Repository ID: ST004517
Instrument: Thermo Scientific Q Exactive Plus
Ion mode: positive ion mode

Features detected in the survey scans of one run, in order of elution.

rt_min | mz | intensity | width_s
10.89 | 533.1417 | 6.1e5 | 4
10.89 | 648.1460 | 6.1e5 | 4
10.89 | 519.3202 | 5.7e5 | 4
10.89 | 664.7450 | 5.4e5 | 4
10.89 | 515.9150 | 5.0e5 | 4
10.89 | 652.4028 | 4.9e5 | 4
10.89 | 529.5360 | 4.7e5 | 4
10.89 | 522.7254 | 4.3e5 | 4
10.89 | 526.1309 | 4.3e5 | 4
10.90 | 532.3395 | 2.8e6 | 4
10.90 | 518.7182 | 1.1e6 | 4
10.90 | 515.3130 | 9.3e5 | 4
10.90 | 652.6535 | 7.9e5 | 4
10.90 | 522.1236 | 7.5e5 | 4
10.90 | 648.3968 | 7.4e5 | 4
10.90 | 656.9097 | 6.7e5 | 4
10.90 | 517.7258 | 6.6e5 | 5
10.90 | 517.5251 | 5.1e5 | 6
10.90 | 517.9269 | 4.9e5 | 5
10.93 | 695.4002 | 3.5e6 | 4
10.93 | 541.1445 | 3.1e6 | 3
10.93 | 541.5457 | 3.0e6 | 3
10.93 | 527.7241 | 1.6e6 | 3
10.93 | 537.9401 | 1.5e6 | 3
10.93 | 541.7464 | 1.4e6 | 3
10.93 | 672.1732 | 1.4e6 | 3
10.93 | 524.3190 | 1.3e6 | 3
10.93 | 531.1295 | 1.3e6 | 3
10.93 | 534.5351 | 1.2e6 | 3
10.93 | 537.7394 | 1.2e6 | 3
10.93 | 354.2485 | 1.2e6 | 10
10.93 | 686.8869 | 1.1e6 | 4
10.93 | 527.5232 | 1.1e6 | 3
10.93 | 531.3301 | 1.1e6 | 3
10.93 | 524.5194 | 1.0e6 | 3
10.93 | 524.1182 | 1.0e6 | 3
10.93 | 534.3339 | 1.0e6 | 3
10.93 | 538.1407 | 9.9e5 | 3
10.93 | 671.9221 | 9.8e5 | 3
10.93 | 527.9246 | 9.7e5 | 3
10.93 | 534.7354 | 8.5e5 | 3
10.93 | 653.6551 | 8.5e5 | 6
10.93 | 513.8233 | 8.4e5 | 4
10.93 | 514.0742 | 8.2e5 | 5
10.93 | 530.9289 | 7.9e5 | 3
10.93 | 541.9470 | 7.7e5 | 3
10.93 | 653.4045 | 6.9e5 | 5
10.93 | 538.3412 | 6.7e5 | 3
10.93 | 528.1255 | 6.7e5 | 3
10.93 | 667.9167 | 6.7e5 | 3
10.93 | 663.6600 | 6.5e5 | 3
10.93 | 659.4034 | 6.5e5 | 4
10.93 | 524.7202 | 6.4e5 | 3
10.93 | 659.1525 | 6.1e5 | 3
10.93 | 658.3637 | 6.1e5 | 8
10.93 | 678.3735 | 6.0e5 | 4
10.93 | 655.1468 | 6.0e5 | 3
10.93 | 668.1675 | 5.6e5 | 3
10.93 | 654.8954 | 5.4e5 | 3
10.93 | 531.5307 | 5.3e5 | 3
10.93 | 672.6746 | 5.0e5 | 3
10.93 | 663.4095 | 4.4e5 | 3
10.93 | 425.5856 | 4.3e5 | 4
10.93 | 337.2220 | 4.3e5 | 11
10.93 | 679.0859 | 4.3e5 | 3
10.94 | 629.3611 | 1.4e6 | 5
10.94 | 526.5308 | 9.4e5 | 5
10.94 | 526.3306 | 6.8e5 | 6
10.94 | 526.7319 | 6.7e5 | 5
10.96 | 550.3507 | 3.0e6 | 3
10.96 | 549.9495 | 2.9e6 | 4
10.96 | 550.5514 | 1.6e6 | 3
10.96 | 533.1241 | 1.3e6 | 4
10.96 | 546.7451 | 1.3e6 | 4
10.96 | 683.1795 | 1.2e6 | 3
10.96 | 546.9458 | 1.0e6 | 4
10.96 | 536.7298 | 1.0e6 | 4
10.96 | 543.3397 | 9.7e5 | 4
10.96 | 533.3247 | 9.5e5 | 4
10.96 | 682.9286 | 9.5e5 | 3
10.96 | 536.3284 | 9.5e5 | 3
10.96 | 546.5444 | 9.3e5 | 4
10.96 | 539.7337 | 9.3e5 | 4
10.96 | 539.9346 | 9.2e5 | 4
10.96 | 532.9232 | 9.1e5 | 4
10.96 | 543.5406 | 8.5e5 | 4
10.96 | 540.1350 | 7.9e5 | 4
10.96 | 550.7520 | 6.6e5 | 3
10.96 | 670.4096 | 6.2e5 | 3
10.96 | 536.9306 | 5.8e5 | 4
10.96 | 674.6664 | 5.6e5 | 4
10.96 | 540.3357 | 5.6e5 | 5
10.96 | 547.1467 | 5.5e5 | 4
10.96 | 347.2427 | 5.5e5 | 4
10.96 | 678.9227 | 5.1e5 | 3
10.96 | 666.1530 | 5.1e5 | 3
10.96 | 543.7410 | 4.7e5 | 4
10.97 | 536.5292 | 1.2e6 | 4
10.97 | 535.3363 | 1.2e6 | 5
10.97 | 543.1391 | 8.6e5 | 4
10.97 | 524.8293 | 8.5e5 | 4
10.97 | 535.1354 | 8.0e5 | 6
10.97 | 525.0805 | 7.7e5 | 5
10.97 | 535.5369 | 7.5e5 | 5
10.97 | 664.6614 | 7.0e5 | 4
10.97 | 533.5256 | 6.5e5 | 4
10.97 | 535.7377 | 4.8e5 | 4
10.97 | 678.6722 | 4.7e5 | 3
10.97 | 525.1205 | 4.3e5 | 4
10.98 | 558.9559 | 3.8e6 | 4
10.98 | 717.4130 | 2.7e6 | 4
10.98 | 559.1564 | 2.5e6 | 4
10.98 | 558.7553 | 2.5e6 | 4
10.98 | 559.3572 | 1.6e6 | 4
10.98 | 541.9292 | 1.3e6 | 4
10.98 | 545.3344 | 1.3e6 | 4
10.98 | 545.1336 | 1.0e6 | 4
10.98 | 484.2868 | 1.0e6 | 5
10.98 | 555.7516 | 1.0e6 | 4
10.98 | 555.3500 | 9.6e5 | 4
10.98 | 551.9446 | 8.3e5 | 4
10.98 | 708.9000 | 8.3e5 | 4
10.98 | 694.1861 | 8.2e5 | 4
10.98 | 548.5391 | 8.2e5 | 4
10.98 | 552.3461 | 8.0e5 | 4
10.98 | 544.3423 | 7.9e5 | 5
10.98 | 440.2609 | 6.5e5 | 5
10.98 | 559.5579 | 6.4e5 | 4
10.98 | 680.3769 | 6.0e5 | 6
10.98 | 693.9356 | 5.7e5 | 4
10.98 | 555.9523 | 5.2e5 | 4
10.98 | 700.3865 | 4.4e5 | 4
10.98 | 549.1414 | 4.3e5 | 3
10.98 | 677.1597 | 4.3e5 | 3
11.00 | 548.7399 | 1.2e6 | 4
11.00 | 555.5507 | 1.2e6 | 4
11.00 | 591.3175 | 1.1e6 | 3
11.00 | 544.1414 | 1.0e6 | 5
11.00 | 545.5353 | 9.9e5 | 4
11.00 | 552.1451 | 9.8e5 | 4
11.00 | 542.1298 | 9.7e5 | 4
11.00 | 541.7284 | 8.3e5 | 4
11.00 | 548.9406 | 7.5e5 | 4
11.00 | 543.9408 | 7.0e5 | 6
11.00 | 542.3309 | 6.5e5 | 3
11.00 | 675.6682 | 5.9e5 | 5
11.00 | 545.7357 | 5.8e5 | 4
11.00 | 552.5463 | 4.8e5 | 4
11.00 | 530.5203 | 4.5e5 | 4
11.01 | 554.3406 | 1.1e6 | 4
11.01 | 550.9352 | 1.1e6 | 4
11.01 | 564.1553 | 1.0e6 | 4
11.01 | 536.0872 | 7.9e5 | 4
11.01 | 535.8363 | 6.1e5 | 5
11.01 | 550.2855 | 5.4e5 | 4
11.02 | 567.9619 | 3.2e6 | 3
11.02 | 567.5606 | 3.0e6 | 4
11.02 | 568.1625 | 1.6e6 | 4
11.02 | 552.9466 | 1.4e6 | 5
11.02 | 554.1401 | 1.3e6 | 3
11.02 | 564.3562 | 1.3e6 | 4
11.02 | 564.5567 | 1.2e6 | 4
11.02 | 560.9507 | 1.1e6 | 3
11.02 | 557.5455 | 1.0e6 | 4
11.02 | 202.2165 | 9.8e5 | 4
11.02 | 552.7459 | 9.4e5 | 6
11.02 | 550.5337 | 9.4e5 | 3
11.02 | 553.9391 | 8.7e5 | 4
11.02 | 557.3448 | 8.5e5 | 4
11.02 | 557.7461 | 8.2e5 | 4
11.02 | 705.1930 | 8.2e5 | 4
11.02 | 561.1512 | 8.1e5 | 4
11.02 | 553.1474 | 7.8e5 | 6
11.02 | 568.3628 | 7.6e5 | 2
11.02 | 560.7500 | 7.2e5 | 4
11.02 | 554.5418 | 6.7e5 | 4
11.02 | 551.1361 | 6.4e5 | 4
11.02 | 704.9422 | 6.3e5 | 3
11.02 | 493.2868 | 5.6e5 | 4
11.02 | 564.7575 | 5.4e5 | 4
11.02 | 686.6751 | 5.2e5 | 4
11.02 | 481.9360 | 5.0e5 | 4
11.02 | 561.3523 | 5.0e5 | 4
11.02 | 557.9469 | 4.5e5 | 3
11.04 | 576.3657 | 2.2e6 | 4
11.04 | 498.9624 | 2.1e6 | 4
11.04 | 739.4263 | 1.7e6 | 4
11.04 | 547.0935 | 7.8e5 | 4
11.04 | 487.6115 | 7.1e5 | 4
11.04 | 577.1685 | 6.4e5 | 4
11.04 | 730.9131 | 5.9e5 | 4
11.04 | 715.9478 | 4.7e5 | 4
11.04 | 702.3900 | 4.7e5 | 8
11.04 | 535.9198 | 4.6e5 | 4
11.05 | 576.5663 | 2.9e6 | 4
11.05 | 576.7669 | 2.6e6 | 4
11.05 | 303.0863 | 2.2e6 | 4
11.05 | 576.9676 | 1.5e6 | 4
11.05 | 299.1278 | 1.5e6 | 5
11.05 | 559.5398 | 1.4e6 | 3
11.05 | 573.1614 | 1.4e6 | 4
11.05 | 569.7559 | 1.2e6 | 4
11.05 | 562.9451 | 1.1e6 | 4
11.05 | 563.1457 | 1.1e6 | 3
11.05 | 566.3504 | 1.0e6 | 4
11.05 | 454.9364 | 1.0e6 | 6
11.05 | 562.7441 | 9.7e5 | 4
11.05 | 559.7404 | 9.2e5 | 3
11.05 | 559.3390 | 9.0e5 | 3
11.05 | 573.3621 | 8.5e5 | 4
11.05 | 566.5511 | 8.5e5 | 4
11.05 | 561.9530 | 8.1e5 | 5
11.05 | 569.9564 | 7.5e5 | 4
11.05 | 572.9604 | 7.4e5 | 4
11.05 | 559.9414 | 7.3e5 | 3
11.05 | 546.8426 | 7.2e5 | 4
11.05 | 566.1497 | 7.0e5 | 4
11.05 | 563.3468 | 6.6e5 | 4
11.05 | 573.5625 | 6.0e5 | 4
11.05 | 716.1995 | 5.2e5 | 3
11.05 | 566.7516 | 5.1e5 | 4
11.05 | 570.1574 | 5.1e5 | 3
11.06 | 585.3714 | 3.2e6 | 4
11.06 | 585.7728 | 1.6e6 | 4
11.06 | 568.3447 | 1.3e6 | 4
11.06 | 581.9664 | 1.3e6 | 4
11.06 | 561.7520 | 1.2e6 | 5
11.06 | 575.1558 | 1.1e6 | 4
11.06 | 582.1673 | 9.9e5 | 4
11.06 | 578.5608 | 9.7e5 | 4
11.06 | 561.5514 | 9.7e5 | 5
11.06 | 581.7654 | 8.0e5 | 4
11.06 | 578.7618 | 8.0e5 | 4
11.06 | 578.3600 | 7.2e5 | 4
11.06 | 585.9735 | 6.8e5 | 3
11.06 | 574.9550 | 6.7e5 | 4
11.06 | 558.3493 | 6.6e5 | 5
11.06 | 582.3682 | 6.5e5 | 4
11.06 | 572.1515 | 5.3e5 | 4
11.06 | 442.3161 | 5.3e5 | 4
11.06 | 727.2056 | 5.1e5 | 4
11.06 | 548.1307 | 4.9e5 | 4
11.06 | 578.9622 | 4.9e5 | 3
11.06 | 575.5571 | 4.6e5 | 3
11.08 | 513.6376 | 3.0e6 | 4
11.08 | 585.5720 | 2.3e6 | 4
11.08 | 585.1709 | 2.2e6 | 4
11.08 | 761.4393 | 1.3e6 | 4
11.08 | 571.7503 | 1.2e6 | 4
11.08 | 570.5572 | 1.1e6 | 5
11.08 | 571.5493 | 1.0e6 | 4
11.08 | 571.9508 | 9.3e5 | 4
11.08 | 502.2865 | 9.1e5 | 3
11.08 | 570.7580 | 8.8e5 | 4
11.08 | 507.9620 | 8.5e5 | 4
11.08 | 568.5456 | 8.3e5 | 4
11.08 | 558.1002 | 8.0e5 | 3
11.08 | 568.1439 | 7.9e5 | 4
11.08 | 496.6111 | 7.6e5 | 4
11.08 | 568.7468 | 7.6e5 | 3
11.08 | 575.3562 | 7.4e5 | 4
11.08 | 570.3568 | 6.8e5 | 6
11.08 | 557.8495 | 5.8e5 | 5
11.08 | 389.2683 | 4.9e5 | 4
11.08 | 570.9591 | 4.8e5 | 3
11.08 | 727.4565 | 4.4e5 | 3
11.09 | 594.1765 | 2.9e6 | 4
11.09 | 594.3772 | 2.6e6 | 3
11.09 | 593.9759 | 2.1e6 | 4
11.09 | 594.5780 | 1.5e6 | 3
11.09 | 580.5555 | 1.3e6 | 3
11.09 | 590.7714 | 1.2e6 | 4
11.09 | 577.1500 | 1.1e6 | 3
11.09 | 590.9721 | 1.1e6 | 3
11.09 | 580.3544 | 9.9e5 | 3
11.09 | 583.9609 | 9.8e5 | 4
11.09 | 580.7559 | 9.8e5 | 3
11.09 | 590.5706 | 9.6e5 | 3
11.09 | 587.3661 | 9.3e5 | 4
11.09 | 584.1614 | 8.9e5 | 3
11.09 | 587.5668 | 7.9e5 | 4
11.09 | 577.3503 | 7.8e5 | 4
11.09 | 579.1617 | 7.5e5 | 6
11.09 | 587.1652 | 6.9e5 | 3
11.09 | 583.7599 | 6.7e5 | 4
11.09 | 594.7786 | 6.6e5 | 3
11.09 | 591.1731 | 6.5e5 | 3
11.09 | 244.1907 | 6.0e5 | 4
11.09 | 580.9569 | 5.8e5 | 4
11.09 | 577.5517 | 5.4e5 | 4
11.09 | 226.1801 | 5.3e5 | 5
11.09 | 724.4027 | 4.6e5 | 7
11.09 | 560.3422 | 4.4e5 | 6
11.10 | 469.6116 | 1.3e6 | 5
11.10 | 579.3621 | 1.2e6 | 4
11.10 | 579.5631 | 1.0e6 | 4
11.10 | 569.1068 | 8.3e5 | 4
11.10 | 568.8559 | 7.5e5 | 4
11.10 | 576.9488 | 7.2e5 | 3
11.10 | 562.3353 | 5.5e5 | 3
11.10 | 305.1858 | 5.0e5 | 4
11.10 | 587.7672 | 4.6e5 | 3
11.10 | 458.2606 | 4.6e5 | 5
11.10 | 463.9363 | 4.4e5 | 5
11.10 | 452.5851 | 4.4e5 | 4
11.10 | 584.5618 | 4.3e5 | 4
11.12 | 528.3128 | 3.8e6 | 3
11.12 | 602.9818 | 3.1e6 | 3
11.12 | 603.1824 | 2.7e6 | 3
11.12 | 602.7811 | 2.2e6 | 3
11.12 | 603.3832 | 1.6e6 | 3
11.12 | 588.1677 | 1.2e6 | 4
11.12 | 522.6374 | 1.2e6 | 3
11.12 | 589.3606 | 1.1e6 | 3
11.12 | 585.9549 | 1.1e6 | 3
11.12 | 596.1714 | 1.0e6 | 3
11.12 | 589.5611 | 9.9e5 | 3
11.12 | 599.5765 | 9.9e5 | 3
11.12 | 516.9618 | 9.7e5 | 4
11.12 | 599.7776 | 9.7e5 | 3
11.12 | 592.7662 | 9.6e5 | 3
11.12 | 588.3688 | 9.5e5 | 4
11.12 | 783.4524 | 9.4e5 | 4
11.12 | 587.9670 | 8.9e5 | 5
11.12 | 586.1559 | 8.3e5 | 3
11.12 | 511.2857 | 8.2e5 | 5
11.12 | 603.5844 | 7.8e5 | 3
11.12 | 596.3719 | 7.0e5 | 3
11.12 | 589.1594 | 6.9e5 | 3
11.12 | 599.3756 | 6.4e5 | 4
11.12 | 599.9780 | 6.3e5 | 3
11.12 | 585.7541 | 6.2e5 | 3
11.12 | 592.9669 | 6.2e5 | 3
11.12 | 596.5722 | 5.8e5 | 3
11.12 | 595.9703 | 5.8e5 | 3
11.12 | 586.3572 | 5.6e5 | 3
11.12 | 592.5646 | 5.6e5 | 4
11.12 | 588.5694 | 5.5e5 | 4
11.12 | 593.1671 | 4.6e5 | 3
11.13 | 611.7872 | 2.7e6 | 3
11.13 | 611.9880 | 2.2e6 | 4
11.13 | 290.2690 | 1.6e6 | 3
11.13 | 611.5866 | 1.6e6 | 4
11.13 | 612.1891 | 1.2e6 | 3
11.13 | 608.3820 | 9.4e5 | 4
11.13 | 598.3665 | 9.0e5 | 4
11.13 | 598.1658 | 8.8e5 | 4
11.13 | 594.9610 | 7.9e5 | 3
11.13 | 608.5828 | 7.5e5 | 4
11.13 | 596.7723 | 7.2e5 | 5
11.13 | 601.7720 | 6.8e5 | 4
11.13 | 597.9646 | 6.4e5 | 4
11.13 | 604.9766 | 5.9e5 | 4
11.13 | 608.1811 | 5.2e5 | 3
11.13 | 601.3706 | 5.2e5 | 4
11.13 | 608.7832 | 5.1e5 | 4
11.13 | 594.3119 | 5.0e5 | 3
11.13 | 604.7753 | 5.0e5 | 4
11.13 | 595.1624 | 5.0e5 | 4
11.13 | 598.5668 | 4.6e5 | 5
11.14 | 484.2871 | 1.6e6 | 5
11.14 | 596.9727 | 1.1e6 | 4
11.14 | 597.1737 | 7.6e5 | 5
11.14 | 580.1135 | 6.8e5 | 4
11.14 | 601.5714 | 6.7e5 | 4
11.14 | 605.1774 | 6.6e5 | 4
11.14 | 478.6116 | 6.1e5 | 5
11.14 | 472.9362 | 5.5e5 | 5
11.14 | 597.3752 | 4.7e5 | 4
11.14 | 594.5581 | 4.3e5 | 3
11.16 | 542.9884 | 3.3e6 | 4
11.16 | 620.5926 | 2.1e6 | 3
11.16 | 620.3918 | 1.8e6 | 3
11.16 | 620.7933 | 1.6e6 | 3
11.16 | 620.9942 | 1.1e6 | 3
11.16 | 537.3131 | 1.1e6 | 4
11.16 | 531.6373 | 1.1e6 | 4
11.16 | 605.7781 | 1.0e6 | 4
11.16 | 525.9619 | 1.0e6 | 3
11.16 | 603.5650 | 9.4e5 | 3
11.16 | 606.9712 | 8.9e5 | 3
11.16 | 610.5775 | 7.6e5 | 3
11.16 | 607.1720 | 7.6e5 | 3
11.16 | 617.3882 | 7.6e5 | 4
11.16 | 291.1128 | 7.3e5 | 4
11.16 | 617.1874 | 7.1e5 | 3
11.16 | 613.9827 | 6.8e5 | 3
11.16 | 520.1662 | 6.6e5 | 3
11.16 | 603.7660 | 6.5e5 | 3
11.16 | 613.7821 | 6.3e5 | 4
11.16 | 805.4656 | 6.2e5 | 5
11.16 | 610.3768 | 6.1e5 | 3
11.16 | 603.9673 | 6.0e5 | 3
11.16 | 616.9866 | 5.9e5 | 3
11.16 | 606.7702 | 5.9e5 | 3
11.16 | 613.5811 | 5.8e5 | 3
11.16 | 617.5890 | 5.4e5 | 3
11.16 | 519.9992 | 4.8e5 | 2
11.16 | 610.1754 | 4.6e5 | 4
11.17 | 629.3979 | 2.2e6 | 3
